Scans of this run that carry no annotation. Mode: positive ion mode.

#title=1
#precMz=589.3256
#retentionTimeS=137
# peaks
	59.063: 21
	184.073: 19
	341.307: 7
	487.280: 20
	506.361: 4
	524.372: 65
	546.353: 24
	582.423: 4
	589.329: 100
END

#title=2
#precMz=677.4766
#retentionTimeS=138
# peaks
	133.084: 3
	177.113: 4
	415.256: 30
	487.285: 2
	546.355: 4
	589.326: 4
	589.430: 6
	611.469: 3
	616.177: 7
	617.181: 74
	628.502: 98
	677.482: 100
END

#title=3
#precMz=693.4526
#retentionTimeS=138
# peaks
	415.257: 8
	546.351: 2
	558.166: 6
	573.423: 4
	589.333: 2
	616.180: 5
	617.180: 79
	618.184: 3
	628.499: 31
	633.175: 3
	677.243: 4
	677.421: 2
	677.482: 100
	691.229: 2
	693.456: 60
END

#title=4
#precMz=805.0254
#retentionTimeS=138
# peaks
	104.108: 3
	184.072: 3
	546.352: 7
	547.366: 3
	548.386: 3
	573.426: 3
	591.418: 2
	616.175: 4
	617.182: 20
	628.514: 5
	677.227: 5
	677.484: 30
	686.306: 2
	691.236: 2
	693.461: 35
	693.493: 5
	721.447: 3
	721.508: 100
	722.238: 2
END

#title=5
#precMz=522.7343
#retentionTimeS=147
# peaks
	104.108: 3
	125.000: 3
	184.073: 27
	339.290: 2
	433.155: 3
	447.287: 6
	504.343: 4
	506.362: 100
END

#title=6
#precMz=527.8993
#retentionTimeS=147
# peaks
	86.097: 4
	104.107: 15
	105.110: 9
	106.112: 6
	125.000: 10
	127.004: 7
	184.073: 100
	185.076: 55
	186.078: 66
	187.080: 20
	188.089: 5
	344.313: 7
	450.295: 5
	506.360: 20
	507.370: 5
	508.369: 4
	509.370: 44
	510.370: 15
	522.357: 35
	524.370: 36
	525.375: 4
	525.681: 4
END

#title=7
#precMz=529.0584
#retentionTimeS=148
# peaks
	184.072: 8
	185.077: 8
	186.078: 10
	187.081: 2
	470.302: 8
	509.370: 11
	510.374: 3
	527.380: 100
END

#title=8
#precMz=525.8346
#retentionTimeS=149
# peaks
	86.097: 5
	104.108: 18
	105.111: 5
	125.000: 8
	184.074: 100
	185.076: 25
	186.077: 2
	342.308: 4
	507.365: 35
	508.367: 4
	523.697: 3
END

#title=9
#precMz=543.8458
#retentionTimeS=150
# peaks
	104.107: 24
	125.000: 5
	162.946: 3
	184.073: 45
	185.076: 10
	240.099: 4
	334.961: 3
	341.303: 8
	342.309: 7
	447.287: 4
	448.291: 3
	477.230: 9
	478.233: 4
	506.293: 8
	506.359: 29
	507.294: 3
	507.364: 36
	508.367: 5
	514.311: 6
	525.374: 85
	526.378: 15
	543.847: 100
END

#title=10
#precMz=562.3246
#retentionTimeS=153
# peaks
	104.107: 4
	146.981: 2
	341.306: 10
	443.255: 2
	487.281: 92
	503.254: 17
	546.354: 61
	562.328: 100
END

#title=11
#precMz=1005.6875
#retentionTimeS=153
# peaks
	184.073: 2
	506.359: 3
	513.294: 10
	524.372: 100
	562.328: 3
	572.369: 20
	1005.690: 37
END

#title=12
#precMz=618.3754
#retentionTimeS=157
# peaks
	88.113: 10
	119.087: 4
	133.066: 2
	263.129: 9
	397.200: 12
	411.180: 4
	531.275: 100
	559.172: 3
	576.333: 41
	618.381: 26
END

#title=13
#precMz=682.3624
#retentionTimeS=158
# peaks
	337.025: 4
	393.086: 4
	469.118: 2
	525.180: 10
	581.243: 25
	637.306: 27
	682.364: 100
END

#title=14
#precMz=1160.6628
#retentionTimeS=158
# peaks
	524.372: 100
	525.376: 2
	695.357: 11
	1160.670: 13
END

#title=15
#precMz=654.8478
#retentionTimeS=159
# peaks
	337.025: 7
	393.087: 7
	469.119: 4
	525.182: 20
	526.186: 10
	581.244: 67
	582.248: 40
	637.306: 78
	638.310: 100
END

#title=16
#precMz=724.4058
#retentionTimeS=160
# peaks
	88.113: 21
	637.308: 1
	659.289: 34
	724.412: 100
END

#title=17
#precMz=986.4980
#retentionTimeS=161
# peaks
	581.244: 13
	637.308: 100
	638.311: 16
	654.335: 21
	655.336: 4
	659.290: 5
	660.295: 3
	675.263: 2
	676.265: 3
	677.266: 2
	682.366: 100
	683.368: 18
	724.412: 38
END

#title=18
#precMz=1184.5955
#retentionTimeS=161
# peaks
	119.085: 3
	397.202: 5
	411.181: 3
	531.276: 100
	548.302: 10
	637.307: 11
	654.334: 3
	682.363: 2
	1184.603: 40
END

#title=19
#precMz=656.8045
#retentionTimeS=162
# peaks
	337.024: 2
	525.180: 3
	526.183: 5
	527.186: 9
	528.189: 2
	538.385: 12
	581.243: 14
	582.246: 12
	583.249: 40
	584.251: 12
	637.305: 42
	638.308: 9
	639.313: 100
	640.315: 38
	654.331: 5
END

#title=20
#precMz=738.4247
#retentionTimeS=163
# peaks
	102.091: 3
	102.128: 20
	337.024: 2
	393.084: 2
	525.179: 5
	526.183: 2
	527.189: 4
	528.184: 1
	581.242: 18
	582.247: 5
	583.249: 17
	584.250: 5
	637.303: 38
	638.304: 2
	639.311: 20
	640.315: 10
	654.322: 1
	656.335: 2
	657.334: 1
	659.288: 19
	660.291: 3
	738.419: 100
END

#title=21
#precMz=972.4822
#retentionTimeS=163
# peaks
	581.243: 13
	637.305: 100
	638.311: 16
	654.333: 25
	655.336: 5
	972.485: 10
END

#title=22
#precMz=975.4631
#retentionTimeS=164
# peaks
	525.180: 3
	581.243: 23
	582.246: 5
	637.306: 100
	638.309: 42
	639.313: 5
	654.332: 12
	655.335: 6
	659.288: 45
	660.290: 24
	661.292: 3
	972.485: 13
	972.987: 12
	975.465: 11
END

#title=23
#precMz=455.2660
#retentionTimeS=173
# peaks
	321.209: 4
	339.221: 24
	339.290: 3
	357.233: 5
	379.281: 100
	395.247: 6
	455.267: 23
END

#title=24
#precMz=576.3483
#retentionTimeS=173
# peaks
	119.086: 35
	133.064: 8
	263.128: 11
	307.119: 4
	397.202: 12
	411.181: 5
	531.276: 100
	553.257: 38
END

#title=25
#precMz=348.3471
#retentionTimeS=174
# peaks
	57.081: 2
	69.035: 5
	113.059: 13
	131.085: 5
	137.109: 7
	145.081: 5
	159.093: 3
	177.009: 5
	187.148: 3
	222.107: 12
	239.230: 6
	277.022: 3
	295.263: 7
	306.174: 14
	313.278: 21
	331.202: 4
	331.231: 58
	348.350: 100
END

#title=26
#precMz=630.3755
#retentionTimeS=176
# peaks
	100.112: 9
	119.085: 12
	133.065: 3
	235.148: 3
	263.126: 5
	307.119: 6
	355.317: 3
	397.202: 9
	411.179: 2
	501.296: 53
	531.277: 41
	538.389: 35
	558.588: 3
	560.123: 3
	560.184: 4
	560.369: 100
	560.409: 4
	560.444: 2
	630.381: 86
END

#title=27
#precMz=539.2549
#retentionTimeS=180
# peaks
	104.107: 10
	105.112: 4
	117.074: 4
	124.998: 6
	131.049: 4
	131.084: 14
	144.057: 5
	147.082: 5
	159.081: 52
	175.014: 11
	184.073: 58
	185.076: 17
	231.078: 10
	283.179: 5
	356.328: 8
	425.300: 7
	450.332: 5
	468.343: 50
	477.257: 8
	483.197: 23
	521.380: 34
	539.254: 100
END

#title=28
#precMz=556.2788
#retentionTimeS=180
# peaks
	131.085: 4
	159.080: 28
	175.014: 7
	184.072: 7
	223.063: 4
	225.062: 3
	231.077: 4
	253.122: 3
	285.007: 4
	301.058: 4
	355.071: 4
	357.069: 8
	371.102: 4
	371.228: 5
	372.106: 3
	373.101: 16
	483.185: 7
	483.210: 4
	521.384: 5
	538.391: 3
	539.256: 100
	539.390: 45
END

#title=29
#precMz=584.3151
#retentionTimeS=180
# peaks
	131.084: 3
	159.080: 20
	175.016: 5
	231.079: 5
	253.121: 5
	301.063: 3
	357.069: 7
	371.101: 4
	373.097: 10
	375.079: 3
	483.192: 14
	539.255: 100
	539.389: 5
	539.422: 2
	556.180: 4
	556.265: 17
	556.294: 3
	556.375: 3
	556.415: 2
	556.446: 9
	584.311: 53
END

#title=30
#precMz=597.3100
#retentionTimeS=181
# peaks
	59.063: 18
	159.082: 4
	175.019: 4
	219.176: 9
	253.121: 5
	357.067: 8
	373.103: 8
	455.141: 16
	483.191: 11
	483.206: 6
	537.283: 12
	539.254: 71
	556.271: 6
	562.482: 12
	584.205: 10
	584.264: 2
	584.316: 44
	584.361: 6
	584.455: 7
	584.487: 4
	595.406: 3
	597.306: 100
END

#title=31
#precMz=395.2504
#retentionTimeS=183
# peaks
	149.023: 100
	167.031: 18
	191.070: 3
	191.086: 4
	209.082: 14
	279.158: 20
	328.264: 7
	353.224: 5
	379.280: 24
	391.281: 49
	395.249: 41
END

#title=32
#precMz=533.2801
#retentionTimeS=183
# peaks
	115.054: 2
	117.066: 3
	119.086: 44
	120.088: 26
	121.092: 4
	133.063: 10
	133.099: 2
	134.069: 5
	135.070: 4
	235.150: 3
	263.129: 5
	264.130: 5
	265.129: 2
	278.115: 2
	308.119: 4
	379.283: 4
	395.295: 2
	398.202: 6
	399.202: 2
	412.187: 5
	413.183: 4
	533.280: 100
END

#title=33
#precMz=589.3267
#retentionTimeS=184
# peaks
	59.062: 45
	119.085: 3
	133.065: 3
	243.098: 2
	263.129: 10
	307.116: 2
	397.202: 9
	411.182: 6
	531.275: 82
	576.333: 22
	589.328: 100
END

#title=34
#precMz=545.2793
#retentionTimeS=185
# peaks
	119.086: 9
	133.065: 4
	183.040: 2
	229.001: 5
	263.126: 11
	307.117: 4
	397.200: 12
	411.181: 6
	435.167: 11
	496.340: 6
	531.275: 100
	545.281: 6
END

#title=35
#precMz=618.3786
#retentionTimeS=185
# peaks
	88.077: 2
	88.113: 14
	119.084: 2
	419.181: 5
	531.274: 15
	553.255: 100
	559.169: 2
	618.378: 25
END

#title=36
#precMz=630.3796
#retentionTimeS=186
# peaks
	100.112: 5
	119.084: 5
	165.091: 20
	431.388: 100
	454.379: 2
	531.269: 15
	553.256: 4
	607.419: 16
	618.370: 3
	624.447: 50
END

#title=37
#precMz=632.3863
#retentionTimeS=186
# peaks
	88.112: 4
	102.128: 14
	119.082: 4
	219.172: 7
	263.134: 6
	382.175: 5
	397.203: 5
	431.389: 70
	435.167: 11
	488.296: 3
	498.138: 3
	531.279: 44
	533.279: 6
	545.289: 13
	570.167: 10
	573.161: 4
	607.421: 12
	607.441: 8
	616.179: 14
	624.444: 50
	630.258: 4
	630.391: 100
END

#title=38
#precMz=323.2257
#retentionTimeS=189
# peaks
	56.970: 11
	71.955: 1
	175.063: 2
	239.147: 16
	271.155: 2
	323.224: 100
END

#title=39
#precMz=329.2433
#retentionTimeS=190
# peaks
	152.060: 2
	233.032: 2
	251.046: 4
	271.260: 3
	327.076: 14
	327.197: 3
	327.288: 56
	329.243: 100
END

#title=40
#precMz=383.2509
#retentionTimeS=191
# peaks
	323.225: 4
	341.236: 15
	359.246: 9
	367.282: 100
	383.256: 13
END

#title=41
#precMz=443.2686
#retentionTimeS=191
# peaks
	257.144: 2
	301.143: 3
	309.211: 8
	323.227: 10
	323.256: 3
	327.222: 38
	341.236: 100
	345.229: 33
	353.312: 4
	359.246: 70
	367.280: 53
	373.266: 5
	377.258: 6
	382.272: 3
	383.250: 28
	383.278: 18
	383.330: 15
	387.284: 3
	401.258: 17
	413.183: 3
	413.266: 81
	443.268: 62
END

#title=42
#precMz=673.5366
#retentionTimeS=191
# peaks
	146.983: 3
	329.242: 100
	341.237: 5
	359.246: 3
	367.281: 19
	369.334: 5
	389.263: 5
	413.266: 2
	443.265: 4
	515.310: 24
	574.387: 47
	614.176: 2
	673.537: 58
END

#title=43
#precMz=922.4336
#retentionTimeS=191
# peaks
	367.282: 100
	594.168: 3
	638.155: 3
	651.541: 4
	656.170: 30
	711.578: 7
	922.429: 44
END

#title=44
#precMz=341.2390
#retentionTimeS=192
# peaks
	302.305: 13
	323.227: 4
	341.238: 100
END

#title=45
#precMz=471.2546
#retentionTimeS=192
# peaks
	149.022: 64
	167.033: 12
	209.088: 3
	279.161: 10
	350.309: 6
	369.288: 47
	391.247: 1
	391.283: 15
	471.256: 100
END

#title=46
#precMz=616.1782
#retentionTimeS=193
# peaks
	203.143: 1
	219.173: 14
	341.237: 4
	359.249: 3
	498.143: 1
	498.155: 1
	546.359: 2
	557.164: 8
	580.383: 1
	597.402: 15
	607.340: 2
	607.367: 2
	607.398: 1
	607.495: 3
	614.187: 1
	616.177: 100
END

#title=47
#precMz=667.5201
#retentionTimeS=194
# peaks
	219.174: 2
	309.207: 2
	327.221: 10
	341.237: 7
	345.231: 9
	359.249: 6
	383.245: 3
	498.150: 4
	557.164: 18
	597.399: 7
	607.348: 3
	607.499: 8
	616.178: 100
	616.351: 6
	667.520: 77
END

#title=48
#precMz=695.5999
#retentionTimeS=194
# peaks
	327.219: 14
	341.234: 8
	345.230: 16
	350.179: 3
	350.305: 3
	351.308: 100
	359.246: 5
	383.251: 4
	401.258: 4
	557.167: 6
	580.540: 4
	597.398: 3
	607.325: 2
	607.491: 5
	607.513: 2
	616.179: 32
	625.511: 2
	667.519: 82
	676.233: 3
	695.599: 24
END

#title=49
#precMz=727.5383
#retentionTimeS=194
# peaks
	327.221: 6
	341.237: 3
	345.231: 5
	351.307: 3
	383.252: 4
	443.269: 16
	607.495: 6
	667.518: 72
	719.562: 100
	727.546: 6
END

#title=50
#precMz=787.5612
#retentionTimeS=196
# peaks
	184.072: 4
	219.173: 3
	327.221: 11
	345.230: 10
	383.246: 6
	384.188: 4
	401.257: 7
	443.268: 73
	461.279: 4
	503.329: 4
	602.357: 100
	635.490: 6
	653.502: 8
	667.519: 13
	727.543: 31
	787.560: 82
END

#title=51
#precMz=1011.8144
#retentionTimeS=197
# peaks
	327.221: 4
	345.231: 3
	383.246: 2
	401.258: 3
	443.269: 6
	635.493: 3
	653.506: 3
	667.517: 100
	727.539: 15
	787.557: 7
	951.783: 3
	1011.811: 86
END

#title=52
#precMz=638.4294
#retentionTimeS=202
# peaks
	59.063: 31
	165.032: 6
	184.075: 5
	297.127: 6
	298.125: 4
	338.028: 4
	342.234: 4
	353.185: 21
	354.188: 15
	356.293: 6
	444.277: 8
	444.379: 63
	525.223: 4
	526.194: 13
	578.193: 4
	581.244: 4
	581.275: 8
	582.257: 4
	582.284: 36
	593.366: 6
	621.313: 8
	638.424: 100
END

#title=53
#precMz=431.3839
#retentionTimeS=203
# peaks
	228.196: 2
	296.330: 15
	388.395: 100
	431.385: 13
END

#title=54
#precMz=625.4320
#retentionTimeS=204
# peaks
	369.329: 2
	515.310: 54
	521.207: 2
	552.406: 38
	574.385: 100
	625.430: 21
END

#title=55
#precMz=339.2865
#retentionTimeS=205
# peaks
	99.103: 6
	127.088: 5
	149.020: 34
	205.085: 3
	292.992: 5
	293.000: 8
	313.168: 6
	339.288: 100
END

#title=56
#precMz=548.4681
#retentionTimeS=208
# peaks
	119.084: 20
	133.064: 5
	251.197: 4
	263.132: 3
	279.232: 4
	307.119: 3
	383.330: 2
	385.328: 7
	403.345: 2
	425.324: 100
	531.275: 24
	531.445: 4
	548.469: 7
END

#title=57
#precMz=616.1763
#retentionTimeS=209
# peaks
	124.999: 1
	184.072: 15
	385.328: 2
	425.325: 11
	498.150: 2
	531.273: 5
	531.445: 1
	557.164: 9
	560.407: 6
	578.237: 1
	578.334: 2
	578.419: 57
	616.177: 100
END

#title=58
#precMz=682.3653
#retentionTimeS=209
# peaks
	337.024: 2
	353.188: 3
	393.085: 3
	525.189: 3
	578.415: 3
	581.244: 4
	581.276: 3
	616.176: 9
	637.311: 100
	654.334: 13
	682.366: 23
END

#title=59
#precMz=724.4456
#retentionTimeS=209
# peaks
	88.112: 7
	353.187: 4
	393.085: 3
	525.187: 4
	531.275: 3
	581.282: 11
	616.182: 6
	637.312: 100
	654.337: 13
	664.132: 3
	665.338: 3
	676.222: 2
	682.370: 44
	724.439: 32
END

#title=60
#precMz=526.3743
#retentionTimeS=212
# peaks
	151.147: 9
	163.109: 5
	167.069: 6
	171.064: 6
	181.120: 15
	184.071: 33
	269.100: 18
	283.174: 6
	363.171: 6
	415.037: 11
	449.321: 5
	463.385: 6
	475.295: 16
	478.330: 11
	478.389: 14
	491.329: 10
	492.350: 8
	492.393: 9
	496.336: 62
	509.340: 22
	509.392: 7
	526.374: 100
END

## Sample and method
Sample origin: Mus musculus
Preparation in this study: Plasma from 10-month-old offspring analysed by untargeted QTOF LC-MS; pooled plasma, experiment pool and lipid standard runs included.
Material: plasma
Time: 10 months
Treatment: maternal control diet plus BPA
Study: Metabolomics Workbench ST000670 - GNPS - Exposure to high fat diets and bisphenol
